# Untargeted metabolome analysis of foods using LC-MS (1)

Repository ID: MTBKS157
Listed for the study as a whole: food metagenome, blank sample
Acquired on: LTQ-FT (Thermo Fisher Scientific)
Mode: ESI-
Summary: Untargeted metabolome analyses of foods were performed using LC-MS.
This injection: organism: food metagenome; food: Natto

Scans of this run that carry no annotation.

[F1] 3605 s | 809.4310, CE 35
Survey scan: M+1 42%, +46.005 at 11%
629.4241, 100; 471.3976, 49; 451.4495, 39; 539.4236, 20; 647.5384, 13; 765.4208, 11; 468.4815, 8; 423.5021, 7;
749.4793, 7; 513.3035, 6; 469.4843, 5; 791.2469, 5; 493.6807, 5; 611.3971, 5

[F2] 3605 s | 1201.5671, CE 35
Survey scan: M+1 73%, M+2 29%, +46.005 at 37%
1159.4910, 100; 967.4303, 48; 1141.6045, 34; 995.4347, 13; 1013.4863, 13; 1051.4916, 13; 1009.5017, 12; 925.5773, 12;
871.5145, 9; 863.6002, 7; 907.4291, 7; 923.5608, 6; 763.6050, 4; 1117.5457, 4

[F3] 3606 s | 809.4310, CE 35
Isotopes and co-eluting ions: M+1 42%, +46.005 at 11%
629.4340, 100; 471.4499, 46; 630.5356, 36; 539.5279, 21; 647.4775, 17; 472.4457, 17; 540.5063, 15; 451.4465, 11;
765.5022, 11; 567.4473, 9; 585.4807, 8; 648.4283, 6; 791.3292, 6; 766.3563, 5

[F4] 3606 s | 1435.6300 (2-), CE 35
1393.5079, 100; 1247.4834, 64; 1229.5371, 53; 1187.4579, 47; 1375.5645, 36; 1289.5276, 32; 1205.6960, 25; 1273.6069, 24;
1417.4683, 24; 1169.5540, 23; 1075.2051, 21; 877.5803, 21; 1093.5679, 15; 919.5820, 14

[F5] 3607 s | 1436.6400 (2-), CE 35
1393.5347, 100; 1247.5281, 55; 1289.5273, 46; 1394.6665, 46; 1229.4790, 42; 1248.5083, 38; 1169.5544, 35; 877.4095, 33;
1376.5366, 31; 1230.5593, 30; 1417.4683, 28; 1187.4407, 27; 1188.6122, 27; 1273.5735, 22

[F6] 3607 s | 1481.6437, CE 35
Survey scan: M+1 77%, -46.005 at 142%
1461.6466, 100; 1463.2474, 97; 1460.5682, 52; 1233.9062, 26; 1377.5544, 25; 1421.6503, 22; 1319.6455, 21; 1256.1061, 17;
880.7637, 16; 1374.6272, 16; 1352.8916, 13; 419.3388, 12; 1334.2952, 11; 1440.2797, 10

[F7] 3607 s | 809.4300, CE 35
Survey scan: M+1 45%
629.5573, 100; 471.4384, 40; 539.5757, 32; 647.5798, 23; 451.4088, 22; 567.5332, 14; 469.4114, 6; 791.4814, 5;
541.3040, 4; 790.3058, 4; 793.9224, 4; 765.5236, 4; 468.4435, 3; 439.4318, 3

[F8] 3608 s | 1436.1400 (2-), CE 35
1393.5870, 100; 1247.4802, 67; 1229.5798, 46; 1187.5800, 44; 1205.5708, 43; 1417.3927, 41; 1289.4231, 34; 1375.5312, 31;
1169.4473, 27; 877.5660, 26; 1093.3553, 24; 1075.4624, 19; 1273.4845, 15; 919.4409, 14

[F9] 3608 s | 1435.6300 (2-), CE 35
1393.5790, 100; 1247.4603, 60; 1187.5674, 56; 1229.4679, 42; 1289.3882, 36; 1375.6128, 35; 1205.5791, 33; 1169.5486, 28;
877.4843, 27; 1417.4557, 24; 1273.6627, 17; 1075.3445, 17; 1093.5249, 14; 919.4652, 13

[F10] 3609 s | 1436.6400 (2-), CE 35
1394.5757, 100; 1393.4998, 75; 1230.6206, 54; 1247.4988, 50; 1188.5765, 44; 1418.5721, 42; 1248.5549, 40; 1289.5424, 38;
1187.5021, 35; 1229.4558, 31; 1290.5623, 30; 1376.6088, 29; 1075.2986, 25; 1169.5356, 24

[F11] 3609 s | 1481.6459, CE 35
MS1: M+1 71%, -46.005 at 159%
1462.9037, 100; 1335.5962, 71; 1423.6029, 46; 1334.4009, 39; 1027.4739, 37; 541.9929, 36; 908.2744, 35; 1192.3801, 35;
1436.8229, 30; 1438.2507, 26; 1461.0046, 26; 1139.6537, 24; 561.4628, 24; 1419.7692, 23

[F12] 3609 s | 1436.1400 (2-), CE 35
1393.5391, 100; 1247.5066, 75; 1187.5923, 52; 1229.5154, 44; 1375.4675, 34; 1289.4861, 34; 1417.4554, 33; 1169.4580, 33;
1205.5691, 32; 1075.2469, 27; 1273.4535, 24; 877.4272, 22; 919.2699, 20; 1093.4417, 17

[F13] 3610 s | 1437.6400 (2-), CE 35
1394.5776, 100; 1248.5244, 84; 1230.4669, 49; 1418.4648, 43; 1290.5054, 42; 1376.5176, 39; 1395.6335, 36; 1206.5999, 34;
878.5869, 33; 1188.7476, 22; 1170.5156, 20; 1249.6130, 20; 1274.6294, 18; 1076.4119, 18

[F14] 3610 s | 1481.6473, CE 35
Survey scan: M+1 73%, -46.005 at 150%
1462.7719, 100; 1460.7635, 47; 1437.0591, 38; 1334.1289, 32; 1393.1492, 30; 1418.9879, 28; 1465.1429, 21; 1439.6235, 15;
1191.5209, 14; 1155.4292, 14; 772.5706, 12; 1461.5490, 12; 1335.1060, 12; 835.7092, 12

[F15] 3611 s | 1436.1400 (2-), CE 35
1393.5631, 100; 1993.4850, 67; 1247.5560, 56; 1187.4365, 50; 1289.5439, 40; 877.4120, 40; 1229.5004, 40; 1375.5453, 34;
1417.4075, 34; 1169.5446, 34; 1075.3890, 33; 1205.5757, 25; 1273.4736, 24; 1025.4022, 22

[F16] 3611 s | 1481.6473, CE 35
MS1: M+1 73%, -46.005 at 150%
1464.5050, 100; 1463.6630, 100; 1420.2957, 48; 1436.0624, 31; 1414.8300, 30; 1137.0410, 25; 1431.1542, 24; 1255.8315, 24;
1457.1035, 23; 961.6460, 23; 1422.5604, 21; 1437.9496, 18; 1462.8362, 17; 1336.3734, 17

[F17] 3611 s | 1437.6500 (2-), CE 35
1394.5256, 100; 1248.5544, 66; 1290.4976, 42; 1376.5298, 40; 1188.5916, 38; 1418.4845, 35; 1230.6304, 32; 1395.6614, 31;
1170.5303, 29; 1206.5966, 22; 1274.5344, 21; 1094.5140, 20; 1332.3730, 19; 878.4922, 19

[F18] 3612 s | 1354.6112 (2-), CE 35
1273.5276, 100; 1435.4912, 91; 1336.7219, 55; 1310.6498, 53; 1191.0018, 22; 1989.1945, 18; 968.7195, 18; 1999.1681, 16;
1373.5566, 15; 1981.5499, 14; 1239.8199, 13; 1034.5424, 12; 1337.6627, 11; 1319.1218, 11

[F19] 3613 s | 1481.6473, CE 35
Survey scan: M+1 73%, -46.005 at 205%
1463.7207, 100; 1464.6305, 62; 1360.6252, 41; 1419.4894, 39; 1409.3082, 37; 1460.4130, 32; 1459.6726, 29; 1276.5731, 24;
1249.9421, 24; 1461.5048, 22; 923.6692, 20; 1443.6316, 19; 1114.2206, 15; 660.5969, 14

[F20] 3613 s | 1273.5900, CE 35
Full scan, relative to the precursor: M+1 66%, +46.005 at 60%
1231.6296, 100; 1043.5237, 61; 1025.4683, 60; 1213.5601, 45; 1085.5056, 31; 967.5063, 30; 1093.4921, 26; 923.4752, 21;
1007.4277, 19; 881.5115, 17; 1067.4106, 17; 1061.4824, 17; 1009.3651, 17; 863.4563, 15

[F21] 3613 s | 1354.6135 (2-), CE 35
1273.5271, 100; 1435.5786, 95; 1231.5732, 15; 1477.3616, 14

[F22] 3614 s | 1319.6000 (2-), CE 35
1201.5339, 100; 1435.5420, 84; 1202.4880, 51; 1436.5024, 44; 1243.4443, 7; 1159.6302, 4

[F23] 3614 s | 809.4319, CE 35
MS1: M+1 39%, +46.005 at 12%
629.4310, 100; 630.4946, 50; 539.5765, 30; 471.4765, 25; 451.5198, 20; 452.3918, 17; 540.6124, 13; 647.4935, 12;
766.6716, 11; 567.3931, 10; 472.5004, 9; 611.4669, 8; 439.4830, 7; 765.5442, 7

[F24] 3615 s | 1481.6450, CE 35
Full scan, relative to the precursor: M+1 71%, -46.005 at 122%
1463.6577, 100; 1413.1814, 45; 1464.4216, 43; 1460.3346, 33; 1335.7150, 32; 1461.6556, 32; 1410.1157, 29; 1438.7097, 25;
1421.6658, 24; 1439.7235, 22; 1458.2817, 21; 809.5862, 20; 1459.7191, 20; 791.4628, 18

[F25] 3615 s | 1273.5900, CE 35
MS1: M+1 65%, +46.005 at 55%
1231.4856, 100; 1043.5659, 60; 1025.4854, 53; 967.4836, 29; 1093.4241, 28; 1085.4221, 27; 923.5864, 25; 1213.4883, 24;
1007.6357, 23; 1067.5094, 22; 1009.3010, 18; 863.4814, 18; 1061.5082, 15; 749.4579, 12

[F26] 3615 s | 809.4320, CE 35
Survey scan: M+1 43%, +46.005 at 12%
629.4277, 100; 471.3420, 48; 630.4291, 45; 539.4464, 28; 451.4137, 25; 472.5032, 18; 647.4404, 17; 452.3821, 13;
540.4665, 12; 567.4937, 12; 765.3869, 6; 648.4974, 5; 747.6645, 5; 511.6090, 4

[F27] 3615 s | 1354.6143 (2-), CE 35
1435.5016, 100; 1273.3899, 64; 1336.7307, 25; 1477.4108, 19; 1274.3367, 18; 1231.5654, 15; 1315.5577, 10; 1324.2781, 9;
1416.5969, 9; 1270.8905, 8; 1985.6549, 6; 1189.6836, 6; 1057.2257, 6; 1393.6168, 5

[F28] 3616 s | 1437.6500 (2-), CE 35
1394.5643, 100; 1248.4194, 87; 1290.5079, 63; 1418.4109, 47; 1376.5326, 46; 1188.5104, 44; 1395.5728, 43; 1230.6626, 42;
1206.4932, 25; 1170.4565, 25; 1377.5389, 23; 1274.5518, 23; 1965.2854, 22; 1419.5516, 18

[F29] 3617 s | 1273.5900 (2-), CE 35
1231.5120, 100; 1025.5518, 73; 1213.5476, 48; 1043.4736, 46; 1085.4152, 45; 1093.4904, 33; 923.4739, 28; 967.4576, 24;
863.6144, 22; 1007.5217, 22; 881.5079, 18; 1009.3555, 17; 989.4603, 15; 1061.5413, 15

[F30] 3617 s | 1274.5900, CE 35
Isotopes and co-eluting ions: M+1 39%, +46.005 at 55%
1231.4602, 100; 1025.4940, 68; 1232.6204, 63; 1043.4845, 49; 1213.5334, 33; 1026.5073, 33; 1093.4446, 32; 1044.5165, 29;
967.4030, 28; 1085.3560, 26; 1067.5295, 21; 1007.4232, 21; 923.4880, 19; 863.4462, 19
